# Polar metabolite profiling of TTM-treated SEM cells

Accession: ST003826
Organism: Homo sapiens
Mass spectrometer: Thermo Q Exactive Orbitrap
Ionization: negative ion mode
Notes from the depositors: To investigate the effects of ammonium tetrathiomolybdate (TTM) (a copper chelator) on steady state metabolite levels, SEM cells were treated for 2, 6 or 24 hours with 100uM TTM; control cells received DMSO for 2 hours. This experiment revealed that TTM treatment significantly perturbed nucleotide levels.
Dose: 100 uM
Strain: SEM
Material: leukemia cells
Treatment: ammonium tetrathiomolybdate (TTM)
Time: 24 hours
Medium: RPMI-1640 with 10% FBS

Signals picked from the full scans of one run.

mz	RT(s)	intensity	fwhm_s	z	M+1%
315.035	646	3.5e6	14	1	13
217.035	647	3.5e7	15	1	8
198.004	647	6.5e6	15	1	7
247.045	647	6.2e6	12	1	10
94.980	649	1.2e7	12	-	-
119.035	649	6.3e6	12	1	6
393.011	650	8.4e7	22	1	12
392.015	650	2.0e7	22	-	-
311.061	650	1.7e7	15	1	12
379.032	650	9.8e6	20	1	12
207.014	654	1.1e8	21	1	6
191.019	654	2.4e7	15	1	7
163.024	654	2.2e7	6	-	-
75.009	654	5.6e6	6	-	-
415.036	654	5.3e6	22	1	15
407.027	654	5.0e6	14	1	19
135.030	655	4.2e8	23	1	4
423.022	655	2.7e8	20	1	14
422.026	655	6.5e7	21	-	-
261.024	655	4.5e6	17	-	-
437.018	655	4.1e6	27	-	-
136.033	657	1.9e7	20	-	-
273.024	660	1.1e7	15	1	12
279.035	660	6.4e6	19	-	-
351.037	660	4.3e6	24	-	-
176.020	661	4.8e6	13	1	5
104.035	661	3.5e6	13	-	-
94.980	662	1.1e7	19	-	-
309.046	665	6.7e6	15	1	13
105.019	667	5.0e7	9	-	-
163.024	667	2.3e7	16	-	-
153.996	668	1.4e7	19	-	-
221.030	668	5.4e6	21	1	8
118.998	668	3.6e6	3	-	-
249.025	669	5.0e6	17	1	10
305.051	671	4.3e6	33	1	13
341.072	672	5.8e6	15	1	13
182.009	674	4.7e6	28	1	8
304.995	676	5.0e6	12	1	8
335.006	678	8.2e7	12	1	10
334.010	678	2.0e7	12	-	-
120.002	678	1.4e7	16	-	-
263.021	678	3.9e6	34	1	8
121.002	678	3.8e6	16	1	5
203.000	679	3.9e6	13	1	6
358.937	680	5.1e6	13	1	13
246.990	681	1.3e8	14	1	7
245.993	681	3.3e7	14	-	-
75.009	681	1.5e7	18	-	-
72.993	681	6.6e6	18	-	-
280.960	681	6.2e6	13	1	7
118.998	682	3.8e8	16	-	-
149.009	682	8.5e6	15	1	4
94.980	688	1.1e7	22	-	-
291.016	688	3.7e6	19	1	11
88.988	689	9.8e6	4	1	12
303.035	689	4.6e6	13	1	13
165.040	690	4.0e7	5	-	-
335.042	690	9.0e6	20	-	-
337.021	692	1.4e7	12	1	9
425.037	692	5.3e6	11	1	12
336.025	692	3.6e6	12	-	-
279.035	694	5.7e6	13	1	10
209.030	695	3.4e7	20	1	7
88.988	696	3.4e8	6	-	-
165.040	696	5.4e7	7	1	5
304.995	696	1.2e7	11	1	9
306.014	696	1.1e7	14	-	-
233.010	696	4.2e6	18	-	-
250.949	696	3.9e6	14	-	-
307.011	697	4.4e7	14	1	9
179.019	699	8.3e6	25	1	6
277.000	699	7.4e6	13	1	8
220.939	700	7.3e7	19	-	-
148.954	700	1.5e7	18	-	-
88.988	701	4.1e8	16	1	2
204.979	702	5.6e6	14	1	6
298.916	703	4.2e7	14	-	-
299.915	703	4.1e6	14	-	-
132.995	703	4.0e6	14	-	-
210.972	711	3.7e6	26	-	-
191.019	713	5.4e7	13	1	6
219.014	713	1.1e7	20	1	8
115.003	713	4.8e6	8	1	4
205.035	713	3.6e6	40	1	9
276.036	713	3.5e6	16	-	-
232.046	715	9.3e6	15	1	8
88.988	716	1.6e8	7	-	-
88.988	722	1.3e8	12	-	-
248.041	726	3.8e7	16	1	9
204.051	726	1.8e7	16	1	8
221.030	728	2.7e7	14	1	8
207.014	728	3.7e6	26	1	8
249.025	735	1.2e7	13	1	9
175.024	735	4.3e6	22	1	7
153.997	737	2.9e7	25	-	-
337.041	741	7.4e6	13	1	11
245.030	742	3.6e6	15	1	12
197.986	743	7.2e7	26	1	7
458.902	743	5.4e6	25	1	19
319.030	744	3.0e7	13	1	13
106.996	744	8.5e6	26	1	8
123.999	744	4.9e6	26	-	-
153.997	748	4.2e7	11	1	6
117.019	755	9.0e6	13	1	4
203.019	755	5.9e6	14	1	7
307.030	756	2.1e7	15	1	11
129.019	756	5.0e6	17	1	6
349.041	763	1.0e7	13	1	13
337.041	768	1.7e7	18	1	13
189.004	772	3.3e7	14	1	7
94.980	775	1.3e7	161	-	-
116.983	775	7.4e6	26	1	4
197.009	775	5.1e6	18	1	9
231.014	788	1.5e7	18	1	10
159.030	788	1.1e7	17	1	7
277.020	794	1.6e7	17	1	10
320.062	817	7.0e6	14	1	12
88.988	844	7.7e6	5	-	-
88.988	851	8.6e6	5	-	-
172.958	858	4.4e6	69	-	-
88.988	859	4.8e6	5	-	-
173.104	865	3.7e6	26	1	7
172.958	866	4.3e6	6	-	-
194.905	879	8.4e6	72	-	-
116.928	879	3.7e6	76	-	-
94.980	883	9.4e6	9	-	-
172.958	891	5.2e6	23	-	-
172.958	898	5.6e6	8	-	-
94.980	902	1.2e7	26	-	-
271.009	904	1.2e7	16	1	12
88.988	913	4.9e6	5	-	-
172.958	918	6.0e6	20	-	-
172.958	927	6.0e6	10	-	-
94.980	939	1.1e7	6	-	-
172.958	939	6.0e6	14	-	-
94.980	951	1.1e7	11	-	-
172.958	951	5.8e6	24	-	-
94.980	970	1.2e7	23	-	-
172.958	972	5.7e6	10	-	-
88.988	982	3.6e6	4	-	-
135.030	983	2.4e7	5	1	4
364.990	983	1.3e7	5	1	14
165.040	983	6.1e6	5	1	5
105.019	983	5.9e6	5	1	4
94.980	991	1.2e7	11	-	-
172.958	994	7.0e6	11	-	-
172.958	1001	7.8e6	6	-	-
94.980	1002	1.2e7	4	-	-
394.965	1005	3.9e7	5	1	16
364.990	1005	1.0e7	5	1	15
88.988	1005	3.9e6	5	-	-
94.980	1012	1.2e7	25	-	-
172.958	1012	8.2e6	14	-	-
172.958	1025	8.2e6	17	-	-
172.958	1042	8.4e6	13	-	-
94.980	1053	1.2e7	10	-	-
172.958	1053	8.2e6	11	-	-
94.980	1061	1.5e7	13	-	-
172.958	1062	7.5e6	10	-	-
135.030	1075	6.7e6	19	-	-
364.990	1075	5.2e6	4	1	15
172.958	1083	7.0e6	11	-	-
162.960	1094	4.1e6	8	-	-
100.985	1097	1.5e7	6	-	-
94.980	1097	1.2e7	21	-	-
122.967	1098	1.4e7	5	-	-
144.975	1105	5.6e6	9	-	-
94.980	1109	9.0e6	9	-	-
96.988	1110	4.5e6	23	-	-
400.867	1111	8.4e7	24	-	-
100.985	1111	4.7e7	25	-	-
440.860	1111	3.4e7	24	-	-
506.831	1111	1.9e7	22	-	-
367.881	1111	1.9e7	21	-	-
80.012	1111	9.7e6	25	1	3
144.975	1111	8.0e6	9	1	3
202.952	1111	5.6e6	28	-	-
930.691	1111	4.8e6	20	1	12
559.814	1111	3.7e6	21	1	16
270.942	1111	3.7e6	26	1	7
171.960	1112	7.3e6	29	-	-
277.924	1112	7.1e6	26	-	-
343.896	1112	3.9e6	26	1	7
347.885	1114	2.1e7	22	-	-
312.913	1114	7.7e6	23	1	5
94.980	1114	7.1e6	9	-	-
272.921	1114	3.7e6	26	-	-
162.960	1116	1.6e8	20	-	-
228.931	1116	1.4e8	28	1	2
294.903	1116	6.6e7	25	-	-
166.957	1116	3.1e7	29	1	3
184.967	1116	1.2e7	30	1	3
190.954	1116	5.8e6	28	-	-
256.926	1116	5.5e6	25	1	4
204.970	1116	4.7e6	28	1	4
296.919	1116	4.0e6	24	-	-
401.870	1116	3.8e6	23	-	-
334.895	1117	8.6e7	25	-	-
188.939	1117	4.9e7	28	1	2
268.924	1117	4.5e7	26	1	2
612.797	1117	1.7e7	21	1	8
546.823	1117	1.1e7	21	-	-
824.727	1117	8.8e6	21	1	11
140.978	1117	8.7e6	29	-	-
206.949	1117	7.5e6	26	1	3
718.762	1117	6.0e6	20	1	13
269.958	1117	4.2e6	28	1	5
362.890	1117	3.6e6	22	-	-
122.967	1118	5.1e7	30	-	-
145.983	1119	4.4e6	30	-	-
162.960	1122	1.3e8	5	-	-
197.986	1128	5.8e6	6	1	8
135.030	1128	4.4e6	6	1	3
335.016	1128	4.0e6	5	1	14
100.985	1137	2.3e7	3	-	-
100.985	1140	2.1e7	9	-	-
244.905	1146	7.5e6	22	1	2
310.877	1146	4.5e6	22	-	-
204.913	1147	8.3e6	20	1	2
178.934	1147	5.8e6	21	1	1
116.959	1148	5.1e6	26	-	-
100.985	1160	9.3e6	18	-	-
94.980	1171	8.7e6	7	-	-
94.980	1189	9.0e6	24	-	-
